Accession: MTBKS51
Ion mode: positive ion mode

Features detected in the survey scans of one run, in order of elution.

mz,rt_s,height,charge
277.867,1073,9.6e1,-
184.988,1073,7.8e1,-
398.763,1073,4.7e1,-
330.875,1073,4.1e1,-
171.995,1074,1.1e2,-
110.522,1074,8.0e1,-
140.961,1074,5.7e1,-
308.888,1074,4.8e1,-
262.865,1074,3.9e1,-
318.890,1074,3.3e1,-
169.981,1074,1.1e2,-
192.979,1074,5.5e1,-
102.016,1074,5.2e1,-
180.994,1074,4.5e1,-
275.892,1075,1.0e2,-
270.891,1075,6.8e1,-
271.887,1075,6.6e1,-
453.787,1075,6.0e1,-
305.884,1075,5.8e1,-
494.813,1075,5.4e1,-
200.998,1075,5.0e1,-
129.961,1075,3.9e1,-
109.023,1075,3.6e1,-
131.973,1075,3.6e1,-
416.792,1075,3.3e1,-
246.941,1075,3.2e1,-
117.938,1075,3.1e1,-
304.890,1075,1.0e2,-
176.977,1075,4.6e1,-
481.724,1075,3.9e1,-
194.980,1075,3.7e1,-
286.887,1076,4.6e1,-
314.885,1076,3.3e1,-
143.046,1076,3.1e1,-
408.791,1076,1.2e2,-
125.964,1076,6.9e1,-
138.998,1076,5.2e1,-
155.992,1077,7.2e1,-
525.715,1077,3.2e1,-
147.972,1077,1.1e2,-
137.967,1077,3.6e1,-
206.921,1077,3.0e1,-
156.973,1078,8.9e1,-
183.989,1078,8.2e1,-
371.802,1078,3.5e1,-
375.803,1078,3.3e1,-
512.826,1078,3.0e1,-
480.727,1078,6.1e1,-
260.879,1078,5.4e1,-
126.969,1078,5.1e1,-
304.896,1079,8.7e1,-
247.947,1079,6.2e1,-
180.992,1079,5.6e1,-
112.962,1079,5.2e1,-
330.800,1079,3.0e1,-
131.976,1079,3.9e1,-
114.969,1080,1.2e2,-
256.880,1080,9.3e1,-
155.996,1080,6.8e1,-
125.968,1080,5.5e1,-
201.001,1080,3.7e1,-
597.651,1080,3.2e1,-
263.869,1080,5.9e1,-
276.898,1080,5.9e1,-
152.999,1080,4.3e1,-
285.899,1081,6.8e1,-
406.794,1081,4.6e1,-
146.980,1081,3.6e1,-
153.004,1081,3.4e1,-
259.892,1081,8.9e1,-
318.795,1081,5.6e1,-
481.729,1081,3.9e1,-
361.802,1081,3.7e1,-
318.799,1082,7.2e1,-
140.958,1082,4.0e1,-
453.794,1082,5.0e1,-
509.729,1082,5.0e1,-
200.996,1082,3.0e1,-
125.964,1083,3.2e1,-
171.998,1084,7.1e1,-
453.784,1084,4.5e1,-
289.888,1084,3.6e1,-
183.986,1084,4.1e1,-
305.899,1085,3.5e1,-
156.976,1089,3.7e1,-
102.018,1089,3.4e1,-
112.962,1089,3.2e1,-
363.794,1090,6.5e1,-
154.994,1095,5.7e1,-
115.971,1098,3.6e1,-
154.969,1099,3.1e1,-
287.890,1101,5.1e1,-
145.932,1101,4.1e1,-
158.005,1104,6.1e1,-
139.966,1105,6.1e1,-
145.932,1106,3.9e1,-
146.941,1107,3.8e1,-
186.963,1109,5.5e1,-
111.973,1109,3.1e1,-
182.978,1110,4.5e1,-
